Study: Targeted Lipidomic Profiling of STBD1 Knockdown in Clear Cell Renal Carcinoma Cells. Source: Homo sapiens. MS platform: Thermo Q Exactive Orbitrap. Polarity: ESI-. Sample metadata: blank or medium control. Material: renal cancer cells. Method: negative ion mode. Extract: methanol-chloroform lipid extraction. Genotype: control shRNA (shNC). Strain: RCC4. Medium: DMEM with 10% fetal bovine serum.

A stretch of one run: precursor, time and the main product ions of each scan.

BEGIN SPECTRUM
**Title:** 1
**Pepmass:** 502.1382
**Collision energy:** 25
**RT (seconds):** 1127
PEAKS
x=494.1420 | y=279; x=456.1312 | y=999; x=431.2374 | y=202; x=220.8529 | y=278; x=89.9188 | y=195
END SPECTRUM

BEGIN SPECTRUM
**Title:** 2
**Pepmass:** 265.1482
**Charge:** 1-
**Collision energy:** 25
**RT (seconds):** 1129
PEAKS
x=265.1479 | y=999; x=96.9581 | y=77; x=95.9091 | y=28; x=88.0198 | y=27; x=82.0218 | y=28
END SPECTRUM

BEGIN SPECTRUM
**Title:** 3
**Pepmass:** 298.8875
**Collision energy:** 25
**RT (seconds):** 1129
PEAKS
x=262.8936 | y=97; x=190.8749 | y=135; x=163.1515 | y=96; x=104.9521 | y=255; x=102.9554 | y=229
x=95.0351 | y=105; x=94.9238 | y=999
END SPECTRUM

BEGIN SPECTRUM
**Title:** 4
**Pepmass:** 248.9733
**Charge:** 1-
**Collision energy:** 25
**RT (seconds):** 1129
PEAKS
x=248.9731 | y=999; x=112.9843 | y=23
END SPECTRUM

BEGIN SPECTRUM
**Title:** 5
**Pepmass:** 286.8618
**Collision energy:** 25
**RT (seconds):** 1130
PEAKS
x=167.2013 | y=53; x=102.9552 | y=110; x=92.9266 | y=999
END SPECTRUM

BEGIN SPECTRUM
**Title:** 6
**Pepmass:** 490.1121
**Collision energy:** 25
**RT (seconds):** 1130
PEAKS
x=454.1361 | y=893; x=381.1060 | y=790; x=329.6741 | y=443; x=219.4477 | y=320; x=97.4767 | y=999
END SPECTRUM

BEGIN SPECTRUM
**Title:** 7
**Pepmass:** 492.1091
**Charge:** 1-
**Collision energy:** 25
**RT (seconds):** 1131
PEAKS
x=492.1083 | y=369; x=456.1326 | y=999; x=391.3478 | y=65; x=383.1006 | y=85; x=344.9728 | y=53
x=290.2461 | y=46; x=220.8522 | y=259
END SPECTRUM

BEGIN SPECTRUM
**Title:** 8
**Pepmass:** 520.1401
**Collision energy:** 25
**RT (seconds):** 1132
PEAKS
x=489.1228 | y=613; x=484.1616 | y=676; x=411.1335 | y=999; x=132.0805 | y=439; x=99.8577 | y=416
END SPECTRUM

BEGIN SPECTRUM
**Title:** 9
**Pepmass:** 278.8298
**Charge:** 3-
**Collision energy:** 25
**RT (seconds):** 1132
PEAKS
x=702.4941 | y=146; x=477.6331 | y=121; x=259.7357 | y=127; x=230.0169 | y=114; x=210.8418 | y=276
x=152.8831 | y=340; x=129.1624 | y=107; x=120.1700 | y=114; x=115.5746 | y=143; x=97.4757 | y=134
x=94.9236 | y=727; x=92.9266 | y=999
END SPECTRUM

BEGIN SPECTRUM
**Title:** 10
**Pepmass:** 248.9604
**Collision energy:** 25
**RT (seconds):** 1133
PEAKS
x=112.9844 | y=999
END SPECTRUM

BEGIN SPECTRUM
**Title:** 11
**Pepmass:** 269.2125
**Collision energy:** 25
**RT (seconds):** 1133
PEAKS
x=269.2126 | y=999; x=225.1497 | y=57; x=210.8422 | y=77; x=203.2137 | y=54; x=152.8824 | y=88
x=150.8853 | y=82; x=149.0964 | y=85; x=107.0485 | y=112; x=96.8668 | y=53; x=94.9232 | y=264
x=92.9267 | y=449
END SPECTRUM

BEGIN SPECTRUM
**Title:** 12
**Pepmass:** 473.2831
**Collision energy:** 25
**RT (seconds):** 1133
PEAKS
x=473.2812 | y=999; x=225.7562 | y=55; x=195.4302 | y=51; x=184.7801 | y=56; x=153.4606 | y=61
x=115.5855 | y=49; x=97.6894 | y=48; x=97.4781 | y=167; x=95.2181 | y=47; x=81.6129 | y=53
END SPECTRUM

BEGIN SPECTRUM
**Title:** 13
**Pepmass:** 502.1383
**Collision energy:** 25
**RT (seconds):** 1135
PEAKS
x=456.1310 | y=999; x=382.7115 | y=178; x=220.8524 | y=362; x=148.1164 | y=165; x=97.0979 | y=174
END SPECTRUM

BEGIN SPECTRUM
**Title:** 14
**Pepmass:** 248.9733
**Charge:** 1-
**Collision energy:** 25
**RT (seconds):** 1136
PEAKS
x=248.9732 | y=999; x=112.9844 | y=21
END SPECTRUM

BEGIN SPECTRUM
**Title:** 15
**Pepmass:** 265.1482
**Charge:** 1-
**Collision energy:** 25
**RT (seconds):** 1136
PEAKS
x=265.1479 | y=999; x=220.8171 | y=33; x=192.2089 | y=27; x=138.8734 | y=34; x=123.8977 | y=27
x=96.9584 | y=67
END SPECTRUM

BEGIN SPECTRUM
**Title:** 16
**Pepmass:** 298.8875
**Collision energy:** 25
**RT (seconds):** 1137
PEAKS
x=262.8929 | y=167; x=108.9736 | y=62; x=104.9524 | y=155; x=102.9551 | y=267; x=94.9237 | y=999
END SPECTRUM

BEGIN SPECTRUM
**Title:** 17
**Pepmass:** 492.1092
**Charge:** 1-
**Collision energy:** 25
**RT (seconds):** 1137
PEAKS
x=492.1098 | y=411; x=456.1322 | y=999; x=454.1373 | y=62; x=409.0019 | y=57; x=383.1041 | y=60
x=220.8528 | y=313; x=119.8940 | y=54; x=84.0639 | y=51
END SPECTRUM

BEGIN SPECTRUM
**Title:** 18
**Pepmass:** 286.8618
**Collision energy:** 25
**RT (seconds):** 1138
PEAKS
x=262.9199 | y=55; x=179.0257 | y=51; x=170.8402 | y=50; x=150.8856 | y=105; x=126.8655 | y=49
x=102.9554 | y=71; x=92.9266 | y=999
END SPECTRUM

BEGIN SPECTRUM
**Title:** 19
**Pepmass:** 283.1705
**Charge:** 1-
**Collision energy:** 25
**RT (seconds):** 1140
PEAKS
x=283.1671 | y=999; x=239.2032 | y=190; x=204.2281 | y=120; x=163.1125 | y=183; x=135.0280 | y=126
x=107.0491 | y=181; x=86.0607 | y=113
END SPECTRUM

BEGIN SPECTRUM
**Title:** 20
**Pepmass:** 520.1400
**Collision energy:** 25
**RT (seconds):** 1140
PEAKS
x=484.1583 | y=626; x=411.1335 | y=999; x=409.1375 | y=667; x=206.0615 | y=366; x=204.1982 | y=320
x=172.0108 | y=365
END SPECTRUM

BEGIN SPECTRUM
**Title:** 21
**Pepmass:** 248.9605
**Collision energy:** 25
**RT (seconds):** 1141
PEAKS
x=112.9844 | y=999
END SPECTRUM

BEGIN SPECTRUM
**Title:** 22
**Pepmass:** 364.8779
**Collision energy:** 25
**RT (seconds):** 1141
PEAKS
x=228.9024 | y=265; x=170.9439 | y=125; x=102.9557 | y=563; x=92.9265 | y=999
END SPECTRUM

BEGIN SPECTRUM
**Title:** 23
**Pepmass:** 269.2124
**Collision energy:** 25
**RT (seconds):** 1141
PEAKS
x=269.2121 | y=999; x=152.8824 | y=80; x=150.8862 | y=58; x=107.0489 | y=91; x=96.0817 | y=54
x=95.0372 | y=59; x=94.9231 | y=190; x=92.9268 | y=309; x=88.0935 | y=54
END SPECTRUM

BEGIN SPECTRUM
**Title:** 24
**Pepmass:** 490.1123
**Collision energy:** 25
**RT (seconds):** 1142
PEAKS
x=454.1366 | y=917; x=381.1058 | y=999; x=352.1838 | y=253; x=166.6011 | y=260; x=151.7005 | y=312
x=135.6390 | y=227; x=97.4786 | y=759
END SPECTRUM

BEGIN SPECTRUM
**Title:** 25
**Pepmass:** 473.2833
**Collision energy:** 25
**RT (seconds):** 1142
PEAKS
x=473.2816 | y=999; x=451.1240 | y=64; x=426.2971 | y=65; x=416.0090 | y=60; x=339.2268 | y=69
END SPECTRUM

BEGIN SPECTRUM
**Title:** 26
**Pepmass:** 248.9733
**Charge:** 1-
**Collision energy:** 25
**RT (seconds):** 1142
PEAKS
x=248.9731 | y=999; x=112.9844 | y=22
END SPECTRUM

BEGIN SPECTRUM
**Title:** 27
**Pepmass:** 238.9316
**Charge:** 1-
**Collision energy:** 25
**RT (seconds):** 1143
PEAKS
x=206.9424 | y=40; x=195.1385 | y=91; x=156.1138 | y=39; x=130.8617 | y=42; x=112.9839 | y=90
x=102.9555 | y=999
END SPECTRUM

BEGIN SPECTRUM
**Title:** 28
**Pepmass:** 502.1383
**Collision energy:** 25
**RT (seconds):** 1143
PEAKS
x=456.1342 | y=999; x=456.0778 | y=165; x=220.8526 | y=248; x=187.7894 | y=121
END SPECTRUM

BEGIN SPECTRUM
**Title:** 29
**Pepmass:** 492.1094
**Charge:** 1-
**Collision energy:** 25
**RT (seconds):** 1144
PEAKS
x=492.1107 | y=332; x=456.1327 | y=999; x=383.1054 | y=75; x=351.3883 | y=49; x=242.2967 | y=48
x=220.8528 | y=222; x=150.9186 | y=54; x=135.8440 | y=49
END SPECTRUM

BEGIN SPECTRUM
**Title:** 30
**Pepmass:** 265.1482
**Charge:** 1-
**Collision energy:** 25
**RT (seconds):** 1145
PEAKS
x=265.1479 | y=999; x=220.8182 | y=43; x=217.9430 | y=31; x=96.9585 | y=62
END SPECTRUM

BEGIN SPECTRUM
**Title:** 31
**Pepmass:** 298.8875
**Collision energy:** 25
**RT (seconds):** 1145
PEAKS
x=262.8914 | y=123; x=247.7281 | y=101; x=237.1886 | y=95; x=104.9522 | y=313; x=102.9549 | y=301
x=99.8794 | y=92; x=94.9238 | y=999
END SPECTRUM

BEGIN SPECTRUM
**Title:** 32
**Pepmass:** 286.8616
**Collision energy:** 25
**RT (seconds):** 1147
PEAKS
x=235.1935 | y=63; x=150.8865 | y=55; x=102.9553 | y=117; x=92.9267 | y=999
END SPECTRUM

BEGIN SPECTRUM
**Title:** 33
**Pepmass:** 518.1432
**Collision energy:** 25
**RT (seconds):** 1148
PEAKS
x=482.1667 | y=695; x=409.1381 | y=999; x=119.9456 | y=939; x=104.9478 | y=356; x=92.8641 | y=329
END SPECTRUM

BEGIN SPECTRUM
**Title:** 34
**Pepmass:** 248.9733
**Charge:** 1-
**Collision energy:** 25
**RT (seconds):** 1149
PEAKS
x=248.9731 | y=999; x=112.9843 | y=23
END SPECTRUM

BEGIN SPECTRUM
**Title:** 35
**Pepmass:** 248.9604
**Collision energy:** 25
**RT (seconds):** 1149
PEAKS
x=112.9843 | y=999
END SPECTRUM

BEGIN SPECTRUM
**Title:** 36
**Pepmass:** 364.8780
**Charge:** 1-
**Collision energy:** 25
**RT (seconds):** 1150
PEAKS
x=228.9024 | y=400; x=107.9759 | y=101; x=102.9556 | y=591; x=92.9267 | y=999
END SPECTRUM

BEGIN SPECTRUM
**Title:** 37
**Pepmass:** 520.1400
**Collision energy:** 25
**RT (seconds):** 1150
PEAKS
x=484.1669 | y=814; x=411.1330 | y=934; x=409.1350 | y=999; x=140.3711 | y=578; x=94.4170 | y=621
x=87.6146 | y=629; x=85.1540 | y=579; x=80.1726 | y=626
END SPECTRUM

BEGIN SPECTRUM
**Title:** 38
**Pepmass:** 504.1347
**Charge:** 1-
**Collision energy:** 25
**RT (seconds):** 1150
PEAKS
x=458.1314 | y=999; x=359.3156 | y=212; x=284.2443 | y=226; x=260.1346 | y=249; x=236.8075 | y=246
x=222.8497 | y=310; x=162.9797 | y=223; x=120.0716 | y=219; x=108.9241 | y=269
END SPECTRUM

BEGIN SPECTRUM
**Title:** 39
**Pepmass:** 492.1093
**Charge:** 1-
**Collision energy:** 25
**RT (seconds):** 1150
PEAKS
x=492.1080 | y=312; x=484.7716 | y=58; x=456.1317 | y=999; x=409.8091 | y=62; x=383.1027 | y=148
x=381.1068 | y=72; x=260.0378 | y=64; x=220.8524 | y=294; x=202.8430 | y=58
END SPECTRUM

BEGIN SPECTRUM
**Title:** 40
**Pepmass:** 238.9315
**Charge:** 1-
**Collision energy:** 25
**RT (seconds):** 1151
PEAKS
x=195.1387 | y=87; x=112.9841 | y=66; x=102.9555 | y=999
END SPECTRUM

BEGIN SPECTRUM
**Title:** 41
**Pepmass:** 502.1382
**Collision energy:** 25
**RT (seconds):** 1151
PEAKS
x=456.1321 | y=999; x=288.4629 | y=100; x=279.8091 | y=111; x=220.8533 | y=414; x=212.4896 | y=97
x=97.4765 | y=111
END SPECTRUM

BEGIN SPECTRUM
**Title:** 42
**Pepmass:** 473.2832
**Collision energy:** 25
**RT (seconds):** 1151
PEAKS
x=473.2819 | y=999; x=246.2911 | y=68; x=148.7077 | y=56; x=146.4226 | y=65; x=115.2892 | y=51
x=97.4779 | y=112; x=88.0653 | y=55; x=83.6195 | y=60
END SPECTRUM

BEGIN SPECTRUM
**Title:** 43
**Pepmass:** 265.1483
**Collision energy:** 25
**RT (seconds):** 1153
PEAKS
x=265.1479 | y=999; x=114.9806 | y=30; x=96.9584 | y=96; x=89.0725 | y=25
END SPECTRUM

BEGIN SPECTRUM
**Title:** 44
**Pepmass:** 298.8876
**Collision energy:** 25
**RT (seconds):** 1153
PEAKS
x=222.8928 | y=89; x=104.9520 | y=283; x=102.9549 | y=331; x=94.9237 | y=999
END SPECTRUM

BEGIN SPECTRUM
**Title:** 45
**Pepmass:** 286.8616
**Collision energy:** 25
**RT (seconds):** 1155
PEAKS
x=280.2787 | y=47; x=102.9552 | y=79; x=92.9266 | y=999
END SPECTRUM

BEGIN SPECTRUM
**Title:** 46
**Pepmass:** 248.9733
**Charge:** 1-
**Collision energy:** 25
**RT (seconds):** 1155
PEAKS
x=248.9731 | y=999; x=112.9844 | y=22
END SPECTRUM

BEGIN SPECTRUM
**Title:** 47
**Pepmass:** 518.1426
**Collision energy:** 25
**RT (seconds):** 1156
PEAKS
x=482.1660 | y=447; x=409.1366 | y=999; x=225.1042 | y=155; x=125.8716 | y=159; x=119.9456 | y=596
END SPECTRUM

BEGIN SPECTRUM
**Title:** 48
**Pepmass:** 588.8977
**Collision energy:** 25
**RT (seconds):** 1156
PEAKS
x=580.9881 | y=999; x=424.4056 | y=352; x=248.9596 | y=331; x=180.9733 | y=294; x=112.9840 | y=564
END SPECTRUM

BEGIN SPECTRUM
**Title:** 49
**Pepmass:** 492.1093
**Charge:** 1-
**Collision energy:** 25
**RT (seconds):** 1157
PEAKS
x=492.1102 | y=364; x=456.1326 | y=999; x=383.1053 | y=99; x=220.8536 | y=277; x=160.9142 | y=63
END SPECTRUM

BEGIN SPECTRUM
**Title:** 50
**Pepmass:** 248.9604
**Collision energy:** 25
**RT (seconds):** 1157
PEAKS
x=112.9843 | y=999
END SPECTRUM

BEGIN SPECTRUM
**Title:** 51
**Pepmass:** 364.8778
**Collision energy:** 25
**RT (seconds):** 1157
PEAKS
x=228.9016 | y=309; x=166.9707 | y=127; x=160.9143 | y=161; x=109.0187 | y=120; x=102.9556 | y=729
x=92.9266 | y=999
END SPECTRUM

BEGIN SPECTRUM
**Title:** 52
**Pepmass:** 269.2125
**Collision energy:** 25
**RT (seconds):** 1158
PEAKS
x=269.2121 | y=999; x=152.8821 | y=99; x=149.0967 | y=132; x=141.1244 | y=60; x=107.0488 | y=130
x=94.9232 | y=181; x=92.9268 | y=381
END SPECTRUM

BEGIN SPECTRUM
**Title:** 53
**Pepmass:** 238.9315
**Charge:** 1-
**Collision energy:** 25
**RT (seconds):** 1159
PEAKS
x=228.7361 | y=35; x=195.1385 | y=87; x=191.7789 | y=38; x=181.0530 | y=55; x=160.8416 | y=73
x=154.0630 | y=53; x=112.9839 | y=102; x=102.9555 | y=999
END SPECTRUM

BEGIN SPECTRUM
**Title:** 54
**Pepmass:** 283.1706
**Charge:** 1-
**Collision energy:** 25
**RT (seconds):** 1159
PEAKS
x=283.1669 | y=999; x=267.7422 | y=123; x=165.1844 | y=124; x=163.1114 | y=190; x=141.9731 | y=129
x=107.0482 | y=172
END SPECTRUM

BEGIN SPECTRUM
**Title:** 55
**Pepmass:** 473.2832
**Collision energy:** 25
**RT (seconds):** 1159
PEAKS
x=473.2828 | y=999; x=395.6339 | y=65; x=238.7567 | y=65; x=119.0976 | y=63; x=97.4773 | y=227
END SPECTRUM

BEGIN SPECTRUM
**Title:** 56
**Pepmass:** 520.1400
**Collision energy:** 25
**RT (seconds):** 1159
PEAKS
x=409.1379 | y=999; x=208.8430 | y=850; x=184.9379 | y=966; x=121.9435 | y=691; x=111.0437 | y=736
END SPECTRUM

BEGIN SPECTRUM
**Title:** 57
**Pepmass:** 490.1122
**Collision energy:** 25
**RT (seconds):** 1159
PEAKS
x=454.1355 | y=584; x=381.1070 | y=999; x=340.3525 | y=234; x=125.8716 | y=260; x=119.9457 | y=188
END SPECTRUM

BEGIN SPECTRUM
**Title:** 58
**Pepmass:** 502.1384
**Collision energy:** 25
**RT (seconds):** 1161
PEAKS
x=456.1342 | y=999; x=228.6108 | y=120; x=222.4299 | y=131; x=220.8526 | y=243; x=124.4411 | y=102
x=97.4773 | y=128; x=94.6800 | y=112; x=91.8980 | y=107
END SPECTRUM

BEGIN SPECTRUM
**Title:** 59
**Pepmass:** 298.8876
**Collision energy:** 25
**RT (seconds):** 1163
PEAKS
x=262.8951 | y=167; x=182.8008 | y=80; x=118.8850 | y=72; x=104.9521 | y=203; x=102.9555 | y=381
x=100.0244 | y=71; x=96.0493 | y=72; x=94.9236 | y=999; x=75.0633 | y=87
END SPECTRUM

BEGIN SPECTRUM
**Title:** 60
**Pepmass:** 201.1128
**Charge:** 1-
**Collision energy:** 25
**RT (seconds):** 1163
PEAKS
x=201.1131 | y=999; x=183.0649 | y=70; x=164.8352 | y=114; x=159.8924 | y=112; x=158.8919 | y=260
x=157.0857 | y=69; x=139.1115 | y=235; x=139.0755 | y=75; x=97.0277 | y=82; x=75.0068 | y=72
END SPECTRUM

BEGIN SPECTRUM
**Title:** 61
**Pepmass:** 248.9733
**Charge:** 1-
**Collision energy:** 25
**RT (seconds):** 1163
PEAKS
x=248.9731 | y=999; x=112.9844 | y=22
END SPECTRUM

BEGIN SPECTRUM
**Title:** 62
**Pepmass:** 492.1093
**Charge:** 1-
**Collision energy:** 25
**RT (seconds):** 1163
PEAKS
x=492.1111 | y=400; x=456.1323 | y=999; x=454.1350 | y=56; x=425.3977 | y=57; x=383.1031 | y=160
x=381.1032 | y=75; x=220.8524 | y=201
END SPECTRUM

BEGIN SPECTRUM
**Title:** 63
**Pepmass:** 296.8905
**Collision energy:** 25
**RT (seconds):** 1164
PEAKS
x=102.9554 | y=561; x=92.9267 | y=999
END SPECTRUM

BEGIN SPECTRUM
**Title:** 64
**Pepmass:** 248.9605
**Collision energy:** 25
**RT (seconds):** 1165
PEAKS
x=112.9844 | y=999
END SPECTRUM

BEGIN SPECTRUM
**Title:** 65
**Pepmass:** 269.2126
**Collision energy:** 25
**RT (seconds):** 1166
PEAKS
x=269.2117 | y=999; x=240.1609 | y=61; x=149.0959 | y=130; x=107.0489 | y=109; x=94.9230 | y=233
x=92.9268 | y=354
END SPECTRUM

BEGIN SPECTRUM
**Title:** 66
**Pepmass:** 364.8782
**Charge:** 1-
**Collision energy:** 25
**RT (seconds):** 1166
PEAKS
x=248.9041 | y=119; x=228.9024 | y=151; x=177.1548 | y=124; x=169.0488 | y=121; x=151.9442 | y=119
x=102.9550 | y=505; x=92.9266 | y=999
END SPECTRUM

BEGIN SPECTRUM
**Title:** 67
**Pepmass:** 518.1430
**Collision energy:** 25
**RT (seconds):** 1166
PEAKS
x=482.1640 | y=658; x=409.1378 | y=999; x=203.3010 | y=300; x=125.6547 | y=282; x=119.9455 | y=669
x=97.4784 | y=585
END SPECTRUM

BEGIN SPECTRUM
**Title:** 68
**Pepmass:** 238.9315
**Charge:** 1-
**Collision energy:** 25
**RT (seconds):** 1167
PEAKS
x=195.1385 | y=123; x=181.2333 | y=39; x=112.9839 | y=96; x=102.9555 | y=999
END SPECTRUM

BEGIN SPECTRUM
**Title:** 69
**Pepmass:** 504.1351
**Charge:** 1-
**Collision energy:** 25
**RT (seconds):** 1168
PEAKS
x=492.5684 | y=166; x=458.1281 | y=999; x=277.0734 | y=158; x=277.0424 | y=175; x=270.8588 | y=179
x=222.8504 | y=375; x=213.2297 | y=149; x=79.9331 | y=148
END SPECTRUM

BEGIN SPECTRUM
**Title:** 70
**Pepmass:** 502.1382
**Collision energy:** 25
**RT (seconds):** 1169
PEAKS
x=456.1347 | y=999; x=428.7708 | y=145; x=300.0935 | y=138; x=220.8535 | y=249; x=94.0224 | y=137
END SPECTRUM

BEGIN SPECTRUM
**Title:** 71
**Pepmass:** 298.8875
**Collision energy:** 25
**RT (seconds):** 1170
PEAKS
x=262.8928 | y=143; x=183.8390 | y=82; x=104.9521 | y=336; x=102.9552 | y=230; x=94.9237 | y=999
END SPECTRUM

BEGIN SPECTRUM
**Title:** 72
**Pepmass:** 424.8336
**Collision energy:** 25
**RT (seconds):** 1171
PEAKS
x=348.5662 | y=373; x=220.8710 | y=517; x=140.4146 | y=290; x=111.8493 | y=276; x=97.4800 | y=331
x=94.9231 | y=999; x=78.3889 | y=306
END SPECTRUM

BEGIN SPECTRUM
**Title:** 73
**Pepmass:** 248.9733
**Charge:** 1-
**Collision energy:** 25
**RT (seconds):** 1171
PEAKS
x=248.9731 | y=999; x=112.9844 | y=20
END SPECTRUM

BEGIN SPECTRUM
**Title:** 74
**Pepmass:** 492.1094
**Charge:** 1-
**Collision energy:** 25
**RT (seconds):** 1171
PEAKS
x=492.1075 | y=330; x=456.1338 | y=999; x=454.1256 | y=61; x=383.1039 | y=152; x=381.1053 | y=132
x=287.8701 | y=78; x=220.8531 | y=197; x=119.9123 | y=51; x=89.1066 | y=54
END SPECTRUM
